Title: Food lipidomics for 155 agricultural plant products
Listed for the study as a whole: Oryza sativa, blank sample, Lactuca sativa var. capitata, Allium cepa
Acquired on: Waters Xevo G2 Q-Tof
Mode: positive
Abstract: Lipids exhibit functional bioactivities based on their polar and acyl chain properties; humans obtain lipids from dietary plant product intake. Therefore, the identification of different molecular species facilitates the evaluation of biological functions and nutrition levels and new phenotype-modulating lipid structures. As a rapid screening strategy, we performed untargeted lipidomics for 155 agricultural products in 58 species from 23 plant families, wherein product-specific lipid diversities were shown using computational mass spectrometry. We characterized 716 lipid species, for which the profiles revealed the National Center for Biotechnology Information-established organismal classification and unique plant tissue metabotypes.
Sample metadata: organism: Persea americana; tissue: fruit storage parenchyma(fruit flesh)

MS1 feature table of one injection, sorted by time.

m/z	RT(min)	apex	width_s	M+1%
858.727	6.21	5.9e2	6	-
921.755	6.21	5.8e2	10	-
478.369	6.21	5.6e2	11	-
928.790	6.21	5.4e2	3	-
116.108	6.21	5.1e2	10	-
850.689	6.21	4.4e2	5	-
820.700	6.21	3.7e2	7	-
953.725	6.21	3.3e2	11	-
1043.792	6.22	1.1e3	12	-
1060.811	6.22	1.0e3	10	-
937.744	6.22	8.2e2	8	-
884.727	6.22	6.8e2	6	59
973.813	6.22	6.6e2	5	-
102.093	6.22	6.0e2	8	-
945.784	6.22	5.0e2	9	-
692.530	6.22	4.0e2	7	-
147.933	6.23	1.6e3	15	-
680.573	6.23	1.0e3	6	-
1035.809	6.23	8.9e2	7	80
720.641	6.23	8.5e2	6	-
279.158	6.23	7.2e2	14	-
719.539	6.23	5.5e2	6	-
477.375	6.23	5.2e2	10	-
740.660	6.23	4.7e2	4	-
760.587	6.23	4.5e2	11	63
182.192	6.23	3.8e2	11	-
610.552	6.23	3.7e2	7	-
926.773	6.23	3.1e2	9	-
190.956	6.24	1.1e3	4	-
1006.781	6.24	9.1e2	4	-
883.676	6.24	7.9e2	5	-
303.266	6.24	7.6e2	6	-
226.181	6.24	5.3e2	8	-
964.778	6.24	4.7e2	26	-
691.520	6.24	4.5e2	9	-
844.696	6.26	3.3e3	6	54
1028.780	6.26	1.0e3	17	84
149.026	6.26	1.0e3	19	-
1054.783	6.26	7.2e2	5	-
670.669	6.26	6.5e2	6	-
142.126	6.26	3.9e2	8	-
831.681	6.27	8.5e2	7	-
736.629	6.27	7.0e2	7	-
901.729	6.27	5.9e2	8	-
111.093	6.27	5.1e2	8	-
1044.792	6.29	2.6e3	5	-
868.711	6.29	1.2e3	5	-
1045.764	6.29	9.7e2	8	-
638.540	6.29	8.3e2	5	-
1017.799	6.29	6.2e2	8	-
884.680	6.29	6.1e2	10	-
450.350	6.29	5.6e2	8	-
956.758	6.29	5.3e2	8	-
397.376	6.29	5.1e2	8	-
936.743	6.29	4.6e2	12	-
637.555	6.29	3.6e2	10	-
680.649	6.31	1.2e3	10	38
955.731	6.31	7.3e2	8	-
840.656	6.31	7.3e2	7	-
517.285	6.31	6.4e2	15	-
956.773	6.31	6.0e2	13	-
735.632	6.31	5.6e2	7	-
718.503	6.31	4.7e2	6	-
806.699	6.31	4.4e2	10	-
710.659	6.33	1.5e3	6	-
872.706	6.33	1.3e3	8	-
907.703	6.33	1.3e3	4	-
943.768	6.33	7.2e2	6	-
544.499	6.33	5.3e2	7	-
882.766	6.35	3.3e3	9	59
878.748	6.35	2.5e3	7	-
842.658	6.35	1.7e3	9	-
449.335	6.35	6.8e2	7	-
1036.782	6.35	6.5e2	18	-
1016.762	6.35	4.8e2	10	-
128.110	6.35	4.3e2	34	-
1055.797	6.35	3.9e2	10	-
714.643	6.37	3.5e2	7	-
656.575	6.38	1.7e3	6	-
867.712	6.38	1.5e3	7	-
901.741	6.38	9.5e2	7	-
947.778	6.38	7.3e2	10	-
171.150	6.38	7.0e2	10	-
279.164	6.38	7.0e2	15	-
917.763	6.38	6.4e2	8	-
504.317	6.38	5.1e2	9	-
851.739	6.38	3.9e2	12	-
913.746	6.40	3.2e3	10	74
950.812	6.40	1.7e3	10	-
966.784	6.40	8.4e2	11	-
845.725	6.40	8.3e2	14	-
922.786	6.40	8.3e2	12	-
981.792	6.40	7.6e2	7	-
977.814	6.40	6.6e2	10	71
638.581	6.40	4.7e2	13	-
897.761	6.40	4.6e2	8	-
1042.765	6.40	4.3e2	6	-
892.758	6.40	3.5e2	10	-
863.659	6.42	3.4e3	7	39
932.784	6.42	2.9e3	16	71
170.130	6.42	2.1e3	68	-
847.713	6.42	6.8e2	15	-
427.368	6.42	5.1e2	14	-
851.715	6.42	4.5e2	12	-
965.763	6.42	4.5e2	11	-
910.675	6.42	4.0e2	8	-
853.650	6.42	3.8e2	9	-
416.375	6.42	3.7e2	9	-
570.524	6.45	3.5e3	8	-
1030.780	6.45	1.7e3	8	-
420.315	6.45	1.6e3	10	-
867.695	6.45	1.3e3	16	-
932.745	6.45	1.3e3	13	-
1031.801	6.45	1.1e3	7	-
519.292	6.45	6.9e2	12	-
846.715	6.45	5.1e2	11	-
690.494	6.45	4.9e2	9	-
716.537	6.45	4.7e2	14	-
875.709	6.45	4.1e2	20	-
298.276	6.45	3.7e2	7	-
399.345	6.48	1.9e3	21	17
894.744	6.48	1.5e3	16	-
876.753	6.48	1.3e3	10	-
118.090	6.48	1.1e3	16	-
1004.785	6.48	9.9e2	10	52
872.727	6.48	9.5e2	13	-
944.783	6.48	4.7e2	7	-
900.687	6.48	4.5e2	10	-
718.560	6.48	3.6e2	12	-
177.058	6.48	3.4e2	16	-
712.676	6.51	3.3e3	7	45
682.664	6.51	2.6e3	5	50
756.611	6.51	2.1e3	8	-
939.759	6.51	2.0e3	8	-
993.807	6.51	1.8e3	5	-
992.807	6.51	1.8e3	10	-
891.764	6.51	9.2e2	17	-
1057.827	6.51	5.8e2	14	-
102.093	6.51	4.8e2	28	-
195.123	6.51	4.3e2	40	-
1045.785	6.51	3.5e2	8	-
912.757	6.54	2.1e3	11	-
638.571	6.54	1.1e3	14	-
992.824	6.54	9.1e2	13	-
807.672	6.54	8.7e2	11	-
610.539	6.54	6.7e2	10	-
612.555	6.54	5.6e2	19	-
1020.802	6.54	4.8e2	9	-
171.131	6.54	4.4e2	13	-
955.795	6.54	3.9e2	10	-
195.129	6.54	3.3e2	34	-
708.610	6.56	4.2e3	8	64
883.693	6.56	4.1e3	9	-
919.765	6.56	3.1e3	10	-
899.679	6.56	1.2e3	13	-
894.725	6.56	1.0e3	12	-
900.670	6.56	7.9e2	7	-
956.759	6.56	7.7e2	10	-
718.527	6.56	6.6e2	10	-
833.242	6.56	6.4e2	7	-
719.544	6.56	6.2e2	22	-
303.271	6.56	5.5e2	9	-
915.760	6.58	3.6e3	10	-
920.775	6.58	3.4e3	14	-
908.801	6.58	1.1e3	13	-
427.384	6.58	1.0e3	15	-
416.370	6.58	4.7e2	10	-
957.762	6.61	2.1e3	12	-
870.719	6.61	1.6e3	9	-
833.690	6.61	1.6e3	9	-
867.779	6.61	1.3e3	8	-
926.680	6.61	1.1e3	9	-
1018.830	6.61	1.0e3	13	81
913.784	6.61	9.5e2	5	-
279.156	6.61	7.4e2	8	-
1007.809	6.61	4.2e2	29	-
421.325	6.61	3.5e2	8	-
1046.844	6.61	3.1e2	17	-
945.779	6.63	2.1e3	13	-
893.740	6.63	1.6e3	12	-
918.767	6.63	1.3e3	7	-
734.630	6.63	9.9e2	5	-
918.803	6.63	9.5e2	7	-
997.753	6.63	5.5e2	9	-
450.354	6.63	5.0e2	11	-
909.709	6.65	4.2e3	8	48
946.795	6.65	2.8e3	14	55
147.933	6.65	1.6e3	24	-
876.762	6.65	1.2e3	17	-
845.689	6.65	8.5e2	6	-
171.147	6.65	8.1e2	12	-
749.624	6.65	8.0e2	9	-
998.772	6.65	4.4e2	10	-
847.739	6.67	1.2e3	9	-
1018.786	6.67	1.0e3	9	-
959.794	6.67	7.1e2	15	-
142.939	6.67	3.9e2	21	-
988.811	6.67	3.6e2	12	-
925.691	6.69	1.8e3	9	-
868.713	6.69	1.2e3	15	-
972.807	6.69	1.0e3	18	-
1033.799	6.69	8.5e2	8	-
690.499	6.69	7.2e2	11	-
786.596	6.69	4.7e2	15	-
841.688	6.69	4.5e2	13	-
921.753	6.72	2.2e3	33	69
867.696	6.72	1.3e3	21	-
974.801	6.72	1.3e3	13	60
983.785	6.72	1.3e3	10	69
808.712	6.72	7.0e2	6	-
1032.832	6.72	6.9e2	8	-
827.727	6.72	6.5e2	6	-
772.266	6.72	6.4e2	7	-
967.796	6.72	5.9e2	9	-
371.315	6.72	4.1e2	23	-
810.708	6.72	3.5e2	22	-
974.821	6.74	8.5e2	19	-
960.799	6.74	6.3e2	20	-
718.539	6.74	6.1e2	19	-
972.828	6.74	5.8e2	10	-
927.678	6.74	5.6e2	24	-
1064.803	6.74	5.1e2	12	-
828.704	6.74	3.9e2	14	-
895.736	6.76	3.8e3	19	62
869.718	6.76	2.1e3	17	-
190.958	6.76	1.5e3	114	-
935.728	6.76	1.3e3	13	-
853.714	6.76	1.3e3	15	-
517.294	6.76	6.0e2	23	-
1007.881	6.76	5.1e2	8	-
961.791	6.76	3.2e2	16	-
547.529	6.79	1.8e3	7	-
894.770	6.79	1.6e3	12	-
392.287	6.79	1.6e3	95	-
929.782	6.79	1.5e3	20	-
874.743	6.79	1.3e3	18	-
901.747	6.79	1.2e3	21	-
971.798	6.79	8.2e2	12	-
1000.821	6.79	7.8e2	17	-
955.801	6.79	6.7e2	17	-
428.385	6.79	4.7e2	15	-
251.189	6.79	3.3e2	18	-
273.259	6.82	3.8e3	8	-
941.773	6.82	3.0e3	9	65
574.546	6.82	2.6e3	11	-
290.287	6.82	1.5e3	9	-
873.750	6.82	1.5e3	19	-
1059.831	6.82	1.3e3	9	-
901.697	6.82	9.7e2	11	-
614.577	6.82	9.3e2	6	-
279.152	6.82	5.5e2	15	-
716.525	6.82	4.0e2	30	-
688.480	6.82	3.3e2	11	-
885.708	6.85	4.1e3	15	-
922.785	6.85	3.0e3	17	-
114.093	6.85	1.7e3	63	-
613.564	6.85	1.2e3	12	-
994.837	6.85	1.0e3	11	95
894.690	6.85	6.8e2	13	-
103.113	6.85	6.4e2	24	-
969.795	6.85	4.2e2	34	93
664.397	6.85	4.2e2	8	-
428.376	6.85	3.7e2	15	-
840.758	6.89	2.1e3	10	65
873.742	6.89	1.5e3	17	-
1006.815	6.89	8.4e2	12	-
720.644	6.89	7.2e2	8	-
1008.789	6.89	6.9e2	8	-
279.161	6.89	6.6e2	11	-
477.368	6.89	5.7e2	25	-
1020.829	6.89	3.8e2	15	-
957.783	6.92	3.0e3	13	-
147.930	6.92	2.2e3	33	-
399.343	6.92	1.2e3	13	-
951.799	6.92	7.4e2	9	-
850.746	6.92	6.2e2	42	-
954.765	6.92	5.8e2	13	-
1012.782	6.92	4.0e2	18	-
710.641	6.95	1.3e3	8	-
984.799	6.95	1.0e3	12	-
927.763	6.95	1.0e3	13	-
444.402	6.95	4.2e2	17	-
909.783	6.98	4.0e3	13	-
962.798	6.98	6.5e2	21	-
953.730	6.98	6.3e2	16	-
1006.846	6.98	5.8e2	12	-
892.604	6.98	4.9e2	16	-
1023.859	6.98	4.2e2	14	-
929.679	6.98	4.0e2	13	-
964.836	6.98	3.8e2	8	-
990.804	6.98	3.6e2	20	-
433.334	6.98	3.5e2	16	-
937.748	7.02	2.4e3	10	55
935.787	7.02	1.5e3	14	-
913.720	7.02	1.3e3	17	-
1036.842	7.02	9.8e2	8	-
701.617	7.02	4.6e2	8	-
1010.864	7.02	3.1e2	14	-
1034.826	7.05	2.3e3	12	68
875.768	7.05	2.2e3	20	-
975.823	7.05	1.5e3	18	79
877.763	7.05	1.2e3	20	-
937.707	7.05	8.7e2	18	-
1016.833	7.05	6.1e2	18	-
945.799	7.05	3.8e2	16	-
904.804	7.08	2.0e3	16	-
856.744	7.08	1.5e3	16	-
946.818	7.08	1.1e3	20	-
840.769	7.08	1.1e3	16	-
892.683	7.08	8.8e2	18	-
879.783	7.08	7.4e2	12	-
962.827	7.08	7.0e2	31	-
864.649	7.08	5.6e2	10	-
1018.853	7.08	5.3e2	8	-
969.822	7.08	4.3e2	20	-
986.838	7.08	4.2e2	20	-
870.737	7.08	4.1e2	13	-
199.170	7.08	4.1e2	40	-
988.805	7.08	3.7e2	18	-
830.740	7.08	3.6e2	12	-
836.727	7.11	4.2e3	21	70
904.786	7.11	3.8e3	16	-
930.795	7.11	3.0e3	17	-
1061.841	7.11	2.7e3	8	-
887.733	7.11	1.6e3	20	-
951.810	7.11	8.1e2	20	-
1002.829	7.11	6.2e2	21	-
883.681	7.11	4.2e2	14	-
142.122	7.11	3.6e2	21	-
884.771	7.15	2.5e3	14	-
128.110	7.15	5.4e2	33	-
1014.847	7.15	3.4e2	20	-
830.703	7.15	3.2e2	18	-
921.816	7.18	2.3e3	16	66
868.786	7.18	2.2e3	14	-
957.813	7.18	1.8e3	12	-
902.786	7.18	9.4e2	12	-
901.811	7.18	4.7e2	14	-
517.295	7.18	4.7e2	24	-
712.658	7.21	3.4e3	10	-
788.675	7.21	3.3e3	12	64
960.824	7.21	2.2e3	27	-
956.807	7.21	1.4e3	8	-
901.788	7.21	9.9e2	21	-
279.158	7.21	6.4e2	36	-
894.699	7.21	5.6e2	17	-
980.831	7.21	4.7e2	29	-
929.781	7.24	3.6e3	16	-
929.712	7.24	1.3e3	12	-
955.807	7.24	1.1e3	10	-
1009.888	7.24	1.0e3	10	-
876.744	7.24	7.3e2	14	-
716.509	7.24	5.5e2	12	-
478.382	7.24	4.4e2	24	-
939.758	7.28	3.0e3	10	82
976.839	7.28	2.4e3	14	-
899.767	7.28	2.2e3	10	-
975.846	7.28	2.1e3	12	-
985.809	7.28	1.1e3	16	-
726.637	7.28	9.1e2	12	-
988.829	7.28	6.1e2	10	-
944.842	7.28	5.6e2	31	-
1036.838	7.31	3.1e3	8	-
738.661	7.31	2.9e3	11	62
750.631	7.31	1.8e3	8	-
195.123	7.31	3.7e2	15	-
450.345	7.31	3.5e2	17	-
925.785	7.34	3.8e3	10	56
880.799	7.34	7.9e2	12	-
718.535	7.34	7.2e2	18	-
102.086	7.34	6.5e2	14	-
834.710	7.34	6.2e2	11	-
990.826	7.34	4.4e2	22	-
814.694	7.38	2.9e3	11	50
1063.861	7.38	1.6e3	7	-
806.716	7.38	1.4e3	8	-
779.658	7.38	8.3e2	10	-
911.741	7.38	6.9e2	19	-
951.797	7.41	2.5e3	14	62
838.743	7.41	1.7e3	11	-
188.959	7.41	1.3e3	96	-
961.835	7.41	1.2e3	7	-
853.712	7.41	1.2e3	10	-
786.596	7.41	4.4e2	8	-
888.663	7.41	3.3e2	13	-
736.681	7.43	3.6e3	6	-
805.699	7.43	1.2e3	13	-
802.691	7.43	5.6e2	8	-
338.333	7.43	5.1e2	19	-
972.833	7.43	5.0e2	8	-
869.796	7.43	4.8e2	17	-
519.292	7.43	4.3e2	17	-
882.754	7.43	3.3e2	19	-
905.786	7.45	3.2e3	17	-
420.314	7.45	1.4e3	35	43
879.768	7.45	7.6e2	5	-
885.708	7.45	5.5e2	10	54
444.397	7.45	5.4e2	10	-
142.941	7.45	4.6e2	11	-
891.667	7.45	4.0e2	16	-
